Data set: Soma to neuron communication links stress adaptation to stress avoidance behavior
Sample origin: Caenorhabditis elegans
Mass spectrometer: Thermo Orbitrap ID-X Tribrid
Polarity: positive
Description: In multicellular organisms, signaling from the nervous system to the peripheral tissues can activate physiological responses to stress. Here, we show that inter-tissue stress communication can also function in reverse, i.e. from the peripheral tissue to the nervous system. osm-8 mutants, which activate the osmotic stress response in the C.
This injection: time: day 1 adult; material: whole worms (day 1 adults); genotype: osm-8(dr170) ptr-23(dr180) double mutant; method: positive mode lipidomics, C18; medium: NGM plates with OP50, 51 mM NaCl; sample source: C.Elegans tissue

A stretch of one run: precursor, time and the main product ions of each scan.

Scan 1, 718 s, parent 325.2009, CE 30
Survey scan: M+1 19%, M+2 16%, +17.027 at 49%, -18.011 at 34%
123.0799 999
80.7168 699
116.8326 674
75.0175 666
159.3396 637
54.8227 613
52.9018 588
62.7966 570

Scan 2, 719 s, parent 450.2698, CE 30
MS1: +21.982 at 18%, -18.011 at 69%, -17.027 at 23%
88.1123 999
57.7087 992
279.2212 843
172.0419 802

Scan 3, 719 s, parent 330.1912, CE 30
115.1644 999
316.2290 994
253.4261 940
91.3343 802

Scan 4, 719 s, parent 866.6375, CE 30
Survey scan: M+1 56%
184.0737 999
585.3485 203
662.8769 194
590.4814 189
163.1944 174

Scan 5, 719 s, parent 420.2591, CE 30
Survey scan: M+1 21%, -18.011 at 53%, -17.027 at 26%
110.1738 999
299.4848 946
157.6601 879
182.4659 848
82.1311 839
384.7825 826
337.6992 815
149.6793 814
167.5358 761

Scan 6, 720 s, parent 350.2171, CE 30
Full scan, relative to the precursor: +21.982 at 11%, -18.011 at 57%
173.6289 999
170.5594 919
59.4757 906
82.3329 887

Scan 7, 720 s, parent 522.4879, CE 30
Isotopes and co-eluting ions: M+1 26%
522.4923 999
422.4007 704
80.0698 250
67.9300 208
110.9677 204

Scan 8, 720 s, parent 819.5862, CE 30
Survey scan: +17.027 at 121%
184.0729 999
338.2131 231
539.8370 210
104.1096 196

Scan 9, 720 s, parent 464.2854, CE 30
258.9879 999
176.9071 936
89.1176 925
237.2044 878
302.0179 856
80.9821 851

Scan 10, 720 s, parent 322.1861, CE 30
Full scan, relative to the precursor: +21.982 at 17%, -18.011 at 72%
51.9377 999
155.6140 962
79.2783 949
78.2638 940
56.0651 848

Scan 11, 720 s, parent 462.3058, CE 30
141.0598 999
277.8168 925
108.8605 836
109.9546 819
181.1487 818
133.8765 778

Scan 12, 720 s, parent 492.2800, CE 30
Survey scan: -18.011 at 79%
194.3300 999
321.9101 948
59.1984 942
131.4522 854
151.9036 851
75.3883 814
212.2219 795

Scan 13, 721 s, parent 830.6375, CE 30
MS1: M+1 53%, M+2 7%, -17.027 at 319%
184.0730 999
647.5067 89
772.5927 73
575.1669 32
263.0614 30

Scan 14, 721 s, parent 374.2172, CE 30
58.9825 999
313.8596 925
246.6940 853
251.6740 849
64.0444 760

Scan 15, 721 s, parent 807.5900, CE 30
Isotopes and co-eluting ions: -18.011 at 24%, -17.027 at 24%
184.0730 999
146.9821 73
624.5022 71
86.0963 67
591.5355 61
807.5920 23
281.0197 21
748.4964 20
747.2391 20
662.3030 19

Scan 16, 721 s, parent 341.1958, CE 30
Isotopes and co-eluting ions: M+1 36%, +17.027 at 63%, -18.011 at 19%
101.9824 999
111.1216 878

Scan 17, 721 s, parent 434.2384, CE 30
373.4396 999
231.9009 943
63.9708 909
167.8410 897
127.8393 856

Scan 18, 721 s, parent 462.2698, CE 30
95.5208 999
191.5314 924
103.0092 921
103.0806 866
85.9041 772

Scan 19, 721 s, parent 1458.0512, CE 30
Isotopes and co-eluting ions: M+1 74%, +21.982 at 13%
601.5179 999
575.5032 918
184.0732 168
602.5260 108
655.1384 91
484.0450 86
336.8504 77

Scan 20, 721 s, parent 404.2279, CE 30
57.9021 999
74.0030 927
278.8244 874
88.1125 871
233.1643 748

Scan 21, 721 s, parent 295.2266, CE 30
95.0859 999
59.3236 889
106.1737 819
64.0283 782
57.7995 749

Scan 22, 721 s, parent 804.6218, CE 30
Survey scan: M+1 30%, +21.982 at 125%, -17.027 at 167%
184.0728 999
203.9687 126
268.0490 126
102.8636 124
252.7413 107

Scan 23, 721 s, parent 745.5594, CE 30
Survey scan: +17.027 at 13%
184.0731 999
576.5073 166
604.5276 104
603.5291 58
575.5035 45
170.0581 41
81.0700 33
602.5267 33
121.1013 30
135.1171 25

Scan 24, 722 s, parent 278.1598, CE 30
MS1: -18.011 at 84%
149.0238 999
93.6218 509
67.3222 496
59.0975 442

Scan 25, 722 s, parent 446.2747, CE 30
88.1117 999
335.0953 631
372.4372 557
406.9326 555
337.0454 529

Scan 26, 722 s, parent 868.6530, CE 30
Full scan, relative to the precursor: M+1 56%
184.0732 999
810.6005 65
124.9996 14
185.0766 12

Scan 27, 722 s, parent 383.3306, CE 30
383.3290 999
52.6551 258
116.3340 251
74.7673 247
163.6814 247

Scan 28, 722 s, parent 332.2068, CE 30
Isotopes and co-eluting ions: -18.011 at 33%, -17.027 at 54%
88.1121 999
54.6586 914
103.0893 904

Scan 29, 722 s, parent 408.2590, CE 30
65.0261 999
78.9447 954
311.4727 917
82.1639 819
76.8859 817
101.1582 773

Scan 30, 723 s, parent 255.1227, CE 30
52.5497 999
61.9667 983
71.0494 966
145.7657 915
118.1316 867

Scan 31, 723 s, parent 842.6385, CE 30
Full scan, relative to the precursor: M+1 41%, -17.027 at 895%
184.0726 999
103.9001 170
573.5491 169
102.9021 164
139.9635 156
696.6415 156
211.7950 151
221.7457 141

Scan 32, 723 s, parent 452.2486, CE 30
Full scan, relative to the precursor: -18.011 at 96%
307.7289 999
122.2773 918
89.2948 893
130.7155 880
155.1137 878

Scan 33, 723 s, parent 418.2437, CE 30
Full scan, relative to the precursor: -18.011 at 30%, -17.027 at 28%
249.0216 999
88.1124 989
73.6380 792
72.1529 747
50.1316 746
118.5490 695

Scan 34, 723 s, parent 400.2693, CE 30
325.2968 999
133.9272 992
54.6717 988
150.5804 954
208.5375 953
111.2440 938
63.2313 883
111.1699 869

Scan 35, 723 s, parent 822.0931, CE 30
184.0733 999
86.0962 29
124.9995 16

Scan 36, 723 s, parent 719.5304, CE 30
578.5134 999
577.5074 509
214.7662 500
97.0569 400
92.0802 364

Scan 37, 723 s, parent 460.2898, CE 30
159.0641 999
88.1118 724
83.5317 691
99.6021 666
128.2529 653
115.8453 583

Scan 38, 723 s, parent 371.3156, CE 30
129.0553 999
102.9757 649
317.0469 635
155.8161 630
162.9320 586

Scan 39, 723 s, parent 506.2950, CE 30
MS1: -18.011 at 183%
250.2533 999
88.1118 564
419.3066 489
299.7005 440
101.0726 402

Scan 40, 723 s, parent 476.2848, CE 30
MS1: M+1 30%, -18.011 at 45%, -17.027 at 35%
281.8862 999
56.9329 868
58.0054 864
432.0520 828
102.1266 821
260.8376 760
414.6676 757
241.0024 752

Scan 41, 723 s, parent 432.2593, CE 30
88.1118 999
62.3915 531
208.4351 527
282.5559 523
112.3497 469
171.9963 448

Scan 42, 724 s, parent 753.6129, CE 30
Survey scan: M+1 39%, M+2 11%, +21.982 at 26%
184.0732 999
86.0962 28
185.0765 18
753.6183 16
124.9997 14
613.5178 13

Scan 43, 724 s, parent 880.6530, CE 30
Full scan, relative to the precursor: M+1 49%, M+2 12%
184.0731 999
822.6027 71
203.9872 15
625.5188 14
303.7798 14
190.8657 13
221.2366 13
369.8907 12
110.9942 12

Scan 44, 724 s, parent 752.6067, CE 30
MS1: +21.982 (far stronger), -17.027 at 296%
184.0731 999
86.0962 28
124.9991 14
612.2850 10

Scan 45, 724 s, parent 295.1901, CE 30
73.9202 999
237.7361 999
66.9259 975
289.9151 950
154.8594 940
217.7482 914
208.0121 912
75.9162 896
117.0629 882
153.0109 871

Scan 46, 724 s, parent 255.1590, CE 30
147.0908 999
150.0576 961
86.0731 928
54.0161 811

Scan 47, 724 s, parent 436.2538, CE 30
149.0230 999
137.8427 572
64.0807 540
420.1027 515
167.0343 478
72.8772 456

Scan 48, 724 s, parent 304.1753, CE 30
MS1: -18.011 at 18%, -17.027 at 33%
289.9215 999
70.1569 993
65.5601 938
68.3179 924

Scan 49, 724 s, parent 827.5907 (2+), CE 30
184.0733 999
186.0778 189
185.0766 172
280.0554 138
765.4067 131
215.3059 117

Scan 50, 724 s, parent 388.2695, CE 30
88.1122 999
267.1353 744
380.8383 634

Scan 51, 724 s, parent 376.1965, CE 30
88.1122 999
181.0896 912
56.6388 910
137.8397 902

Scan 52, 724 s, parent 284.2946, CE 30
284.2952 999
82.9373 379
79.6532 377
84.2100 361

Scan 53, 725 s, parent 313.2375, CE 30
95.0852 999
113.8527 998
226.0924 983
237.8872 966
54.0054 943
285.1826 923
136.9821 913
115.8413 899
149.0949 886
97.9912 885

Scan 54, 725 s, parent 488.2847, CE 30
125.3157 999
113.9356 937
143.9120 849
265.5665 837
129.7538 812

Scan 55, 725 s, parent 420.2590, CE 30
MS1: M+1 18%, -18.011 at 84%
133.5364 999
159.5551 893
134.1931 876
90.7183 850

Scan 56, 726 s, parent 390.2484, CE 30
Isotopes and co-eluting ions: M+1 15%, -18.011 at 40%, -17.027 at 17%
149.0231 999
94.9820 163
71.0851 161
155.1572 160
109.0654 153

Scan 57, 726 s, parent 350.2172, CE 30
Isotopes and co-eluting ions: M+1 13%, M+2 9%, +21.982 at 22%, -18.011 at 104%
60.8123 999
107.2804 942
144.1664 925
61.8954 907
58.6028 843

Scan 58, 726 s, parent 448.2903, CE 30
88.1121 999
94.1265 450
200.9128 438
62.9705 433
86.9834 391
351.1632 384
75.8779 366

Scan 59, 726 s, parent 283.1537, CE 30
109.1012 999
88.9116 889
266.2653 831
129.1487 754
97.0796 718

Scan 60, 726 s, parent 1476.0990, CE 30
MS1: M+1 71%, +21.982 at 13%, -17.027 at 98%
184.0731 999
772.5958 84
734.5663 47
239.5064 38
160.6179 35
236.6925 31

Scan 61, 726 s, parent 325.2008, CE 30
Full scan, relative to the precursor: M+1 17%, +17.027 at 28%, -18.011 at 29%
123.0802 999
55.9268 615
95.0362 512
54.9397 509
142.8195 489

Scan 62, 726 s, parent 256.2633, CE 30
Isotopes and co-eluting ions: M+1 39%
256.2636 999
141.2964 313
50.2563 312
77.7151 300
158.4409 294
102.3205 272
144.5679 263
79.1588 262
68.6289 254
73.3371 246

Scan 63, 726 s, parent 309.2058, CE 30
277.8461 999
274.0751 996
60.0665 933
246.9730 857

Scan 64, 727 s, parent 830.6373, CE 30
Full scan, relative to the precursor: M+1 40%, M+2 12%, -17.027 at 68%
184.0731 999
772.5854 72
647.5011 42
146.9823 22
184.0422 20
699.0623 17
310.9331 14
248.3139 14

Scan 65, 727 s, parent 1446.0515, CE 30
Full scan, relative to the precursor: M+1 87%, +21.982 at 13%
601.5192 999
563.5031 832
245.0473 88

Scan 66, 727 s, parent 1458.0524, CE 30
575.5039 999
602.5222 961
1056.6228 651
184.0738 565
576.5097 477
444.3149 471
273.0383 455
783.5920 450
221.8923 406

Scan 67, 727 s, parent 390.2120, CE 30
149.0233 999
80.1453 194
167.0349 174
63.7723 168
62.4209 145
53.2751 134
64.6072 130
52.3664 124
213.4225 124

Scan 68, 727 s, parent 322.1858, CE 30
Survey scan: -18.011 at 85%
51.8406 999
54.9721 897
205.6004 847
63.1751 809

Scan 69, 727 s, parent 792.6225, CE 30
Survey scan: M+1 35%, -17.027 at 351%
184.0729 999
651.5344 91
173.9520 68
734.5556 58
166.9353 55
208.1918 48
514.9971 48
184.1051 47
357.0972 43
136.9235 42

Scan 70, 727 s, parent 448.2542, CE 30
88.1119 999
286.7187 374
117.0150 370
112.8940 362
196.9389 317
52.9032 312
72.9990 308
50.9895 277

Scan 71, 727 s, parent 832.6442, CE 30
649.5165 999
146.9816 921
773.5076 374
627.5341 242
184.0733 176
650.5195 164
491.2568 54
628.5350 50
774.5031 44
185.0760 39

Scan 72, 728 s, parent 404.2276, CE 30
88.1116 999
206.3654 500
87.7824 490
150.8325 450

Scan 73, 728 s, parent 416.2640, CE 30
88.1118 999
132.8485 644
59.9408 571
254.2737 548

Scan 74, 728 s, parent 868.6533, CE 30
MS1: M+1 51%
184.0732 999
810.6044 52
811.5989 22
104.0133 18
430.9030 15
102.0891 14

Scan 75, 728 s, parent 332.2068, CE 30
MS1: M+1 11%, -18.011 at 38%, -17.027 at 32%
169.0856 999
88.1122 991
131.0716 847
88.1241 807

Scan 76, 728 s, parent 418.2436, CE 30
88.1121 999
237.8744 539
76.7320 511
56.5280 444
116.6601 436
55.6979 427
226.6417 401
88.1055 387

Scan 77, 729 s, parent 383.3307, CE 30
383.3297 999
378.4417 276
349.7529 251
63.9827 213

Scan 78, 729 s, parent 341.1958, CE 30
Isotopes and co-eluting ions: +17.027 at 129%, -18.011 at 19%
199.9118 999
70.9013 917
247.7338 894
233.1764 870

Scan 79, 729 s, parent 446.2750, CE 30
88.1122 999
50.0593 451
269.1298 427
127.9144 427
103.0117 424

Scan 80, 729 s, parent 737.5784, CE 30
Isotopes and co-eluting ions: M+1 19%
184.0732 999
185.0765 340
186.0773 278
479.9532 43
116.8458 42

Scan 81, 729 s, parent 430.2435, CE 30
88.1116 999
105.1440 417
322.7058 402
59.0387 398
173.8000 363

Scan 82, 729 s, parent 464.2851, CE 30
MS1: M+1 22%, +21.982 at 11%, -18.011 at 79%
438.3453 999
68.6514 989
97.0642 979
119.4178 965
67.3863 946
67.3780 930
112.2954 929

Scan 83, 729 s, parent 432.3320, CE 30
88.1120 999
74.0959 443
264.2539 314
222.2776 314
105.8540 282

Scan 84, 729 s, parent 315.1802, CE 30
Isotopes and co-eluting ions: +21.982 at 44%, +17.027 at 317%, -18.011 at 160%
100.3393 999
59.6238 951
60.8656 822
53.0926 791

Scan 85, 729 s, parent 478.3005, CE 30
88.1119 999
97.0649 229
189.4492 215
183.7133 209
54.1031 179
55.4345 168

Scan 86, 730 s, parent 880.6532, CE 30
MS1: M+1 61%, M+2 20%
184.0731 999
625.5211 478
341.3025 201
626.5261 51
125.0997 43
231.2358 38

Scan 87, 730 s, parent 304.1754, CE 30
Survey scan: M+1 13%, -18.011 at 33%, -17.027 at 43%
52.0091 999
169.0853 987
225.1224 809
121.1133 803
114.0983 749

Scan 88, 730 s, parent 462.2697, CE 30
266.1212 999
57.1090 838
105.2968 838
217.9537 834
179.2146 813
142.3514 783

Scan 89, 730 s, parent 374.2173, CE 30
88.1121 999
59.0602 547
110.1093 545
80.9371 519
345.7605 466
64.9528 464
138.0321 401

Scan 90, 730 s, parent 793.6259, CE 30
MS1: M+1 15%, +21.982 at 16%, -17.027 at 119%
146.9816 999
611.5010 793
184.0728 464
735.4901 405
589.5184 249
86.0965 162
652.5431 74
185.0773 52
95.0855 47
146.0831 35

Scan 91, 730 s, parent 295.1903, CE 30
90.1434 999
73.3770 950
54.4463 873
102.0644 835

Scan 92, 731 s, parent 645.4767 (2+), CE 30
645.4766 999
340.3207 848
1106.7671 493
789.8029 448
868.5460 445
518.9198 425
1100.5634 408
1132.3822 405
629.3491 371
482.2483 366

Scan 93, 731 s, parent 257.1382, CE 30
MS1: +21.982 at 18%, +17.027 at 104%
84.1507 999

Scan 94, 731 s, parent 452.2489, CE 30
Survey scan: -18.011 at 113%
89.0595 999
330.6895 561
216.9545 507
56.0066 453

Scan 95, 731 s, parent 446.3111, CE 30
88.1119 999
116.4847 405
133.5514 381
387.3500 364
207.3790 338
86.2606 322
51.8880 320
85.8648 318

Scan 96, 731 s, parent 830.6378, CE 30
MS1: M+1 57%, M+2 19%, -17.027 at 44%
184.0731 999
649.5165 632
146.9815 440
773.5005 250
627.5298 139
185.0770 113
89.8655 45
516.9384 45
491.4252 44
200.7983 42

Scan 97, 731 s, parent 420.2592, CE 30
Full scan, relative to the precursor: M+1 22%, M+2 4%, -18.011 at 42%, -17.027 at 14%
71.4894 999
52.4598 973
275.6539 946
176.4624 941
103.2831 921

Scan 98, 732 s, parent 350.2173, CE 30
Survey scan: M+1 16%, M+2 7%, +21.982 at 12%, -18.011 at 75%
241.8731 999
269.4902 966
115.8335 960
90.1569 854

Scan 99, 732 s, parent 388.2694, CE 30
88.1118 999
237.9560 246
77.6807 243
77.2980 218
71.9562 212
130.7706 201
182.2755 195
63.1764 180

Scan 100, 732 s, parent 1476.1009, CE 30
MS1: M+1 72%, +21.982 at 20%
184.0733 999
1299.1553 99
904.1814 93
294.9072 86
175.1301 85
